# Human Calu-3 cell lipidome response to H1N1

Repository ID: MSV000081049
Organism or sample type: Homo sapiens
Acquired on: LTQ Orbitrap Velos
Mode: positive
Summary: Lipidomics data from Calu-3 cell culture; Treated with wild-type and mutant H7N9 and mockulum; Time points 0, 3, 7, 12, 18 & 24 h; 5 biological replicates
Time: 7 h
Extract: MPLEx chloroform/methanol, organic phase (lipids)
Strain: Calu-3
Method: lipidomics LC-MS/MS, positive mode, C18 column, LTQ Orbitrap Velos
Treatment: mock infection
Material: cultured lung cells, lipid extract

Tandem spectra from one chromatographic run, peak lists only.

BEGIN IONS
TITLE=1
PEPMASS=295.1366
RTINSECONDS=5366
97.070 3
123.116 5
125.120 2
135.053 2
150.090 4
157.039 5
161.102 3
166.041 3
167.199 2
169.175 4
179.070 7
183.121 4
185.216 2
197.223 2
207.089 7
211.181 3
213.211 3
219.091 2
221.153 9
224.998 3
235.176 38
236.066 3
237.111 20
238.092 6
239.157 6
245.283 5
249.143 13
250.088 3
252.146 9
253.098 11
254.134 3
259.166 10
263.306 8
267.200 6
277.176 100
278.176 6
END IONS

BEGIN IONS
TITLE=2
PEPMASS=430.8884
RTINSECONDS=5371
208.918 9
210.898 5
318.893 45
320.897 100
413.152 2
END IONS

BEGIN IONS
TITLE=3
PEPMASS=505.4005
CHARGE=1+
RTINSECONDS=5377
179.181 4
237.212 7
247.165 5
255.255 4
297.368 4
338.734 4
347.932 4
353.398 5
363.049 5
373.316 5
397.201 4
411.252 6
417.231 10
420.224 4
427.316 5
428.299 5
429.311 9
441.482 4
443.276 4
445.318 36
446.169 13
447.261 39
448.255 4
459.094 8
461.391 5
462.372 4
463.982 4
469.387 6
470.255 5
475.095 7
475.805 6
477.374 7
486.874 7
487.540 100
488.284 32
497.012 27
END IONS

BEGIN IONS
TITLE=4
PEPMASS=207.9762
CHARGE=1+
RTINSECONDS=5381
108.021 13
147.115 21
151.135 11
165.031 5
190.186 100
191.099 9
END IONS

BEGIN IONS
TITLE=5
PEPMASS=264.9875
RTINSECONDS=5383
221.992 9
222.976 100
223.978 53
224.979 18
247.972 4
264.987 79
END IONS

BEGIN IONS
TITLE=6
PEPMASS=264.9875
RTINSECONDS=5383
93.057 3
100.070 2
134.030 4
137.097 11
149.017 9
151.180 8
153.146 4
160.114 2
165.206 3
167.149 6
169.099 2
177.036 11
181.118 10
182.017 2
189.004 3
190.115 4
190.876 4
195.176 3
201.177 6
203.059 4
204.023 6
205.179 8
206.071 8
207.179 11
208.140 3
218.163 3
219.272 13
221.222 3
223.152 13
229.141 3
235.904 8
237.021 4
246.087 13
247.123 100
249.029 5
END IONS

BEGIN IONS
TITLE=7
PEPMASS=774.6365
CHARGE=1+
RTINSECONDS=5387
184.006 100
633.754 3
715.554 3
716.699 3
729.334 4
731.647 5
739.627 2
756.677 11
757.441 3
758.886 2
765.801 4
END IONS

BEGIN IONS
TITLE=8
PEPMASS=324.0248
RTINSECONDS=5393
235.212 3
239.143 5
263.957 100
264.941 51
268.178 3
280.104 3
281.323 4
305.241 11
306.259 19
307.061 3
END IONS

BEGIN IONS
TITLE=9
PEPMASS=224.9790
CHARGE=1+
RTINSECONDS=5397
100.051 23
137.111 6
140.111 5
147.146 8
149.016 16
163.177 38
164.177 25
164.964 5
179.160 97
181.144 19
183.006 44
188.924 10
206.187 28
207.189 100
END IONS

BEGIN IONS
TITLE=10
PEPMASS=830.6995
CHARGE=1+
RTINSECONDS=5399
183.993 100
574.553 2
771.085 2
771.780 2
812.718 7
END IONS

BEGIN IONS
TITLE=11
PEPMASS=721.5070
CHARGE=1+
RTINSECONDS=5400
184.018 100
184.959 11
307.228 3
357.253 3
385.299 3
397.351 5
416.090 5
463.406 3
465.399 3
485.146 3
497.771 3
503.609 3
505.477 3
533.656 3
540.677 3
551.101 3
559.337 8
573.041 4
581.641 4
594.555 3
595.533 9
636.210 6
639.555 3
647.458 4
655.627 4
659.955 3
660.836 4
661.543 16
663.166 6
678.519 3
684.539 4
685.463 5
702.954 7
703.629 25
704.535 10
712.670 6
END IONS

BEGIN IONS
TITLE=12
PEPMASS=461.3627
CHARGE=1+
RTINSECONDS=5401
99.110 6
109.101 9
113.120 7
123.079 8
124.158 5
137.022 7
137.129 8
138.001 7
149.023 62
149.827 6
162.002 7
175.869 6
179.027 7
192.076 6
195.100 7
222.976 100
223.977 46
224.977 15
258.089 6
296.877 7
320.950 9
417.228 6
444.211 9
459.182 18
END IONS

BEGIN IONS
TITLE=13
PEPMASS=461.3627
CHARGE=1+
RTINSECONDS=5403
141.174 6
162.126 5
254.226 4
263.113 5
289.115 16
303.129 34
307.201 7
321.269 19
342.314 5
344.273 4
350.327 8
351.309 7
360.208 4
363.349 4
364.699 6
375.298 4
376.232 7
382.225 5
389.466 6
401.226 74
402.235 15
403.220 24
404.261 8
415.276 7
417.147 16
418.931 9
420.225 8
421.435 5
425.280 7
427.263 6
434.864 10
439.867 4
443.319 100
444.334 40
452.925 15
459.399 9
END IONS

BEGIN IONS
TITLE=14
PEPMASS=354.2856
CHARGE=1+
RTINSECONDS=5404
87.064 4
103.081 42
123.113 3
139.890 3
164.108 4
175.134 18
197.197 3
198.188 4
266.924 100
267.849 7
269.123 8
278.139 5
284.778 3
288.332 4
294.206 24
295.192 11
296.151 14
301.321 3
308.063 13
310.289 4
311.107 3
312.061 4
318.179 13
325.204 5
326.260 4
336.288 42
337.287 36
END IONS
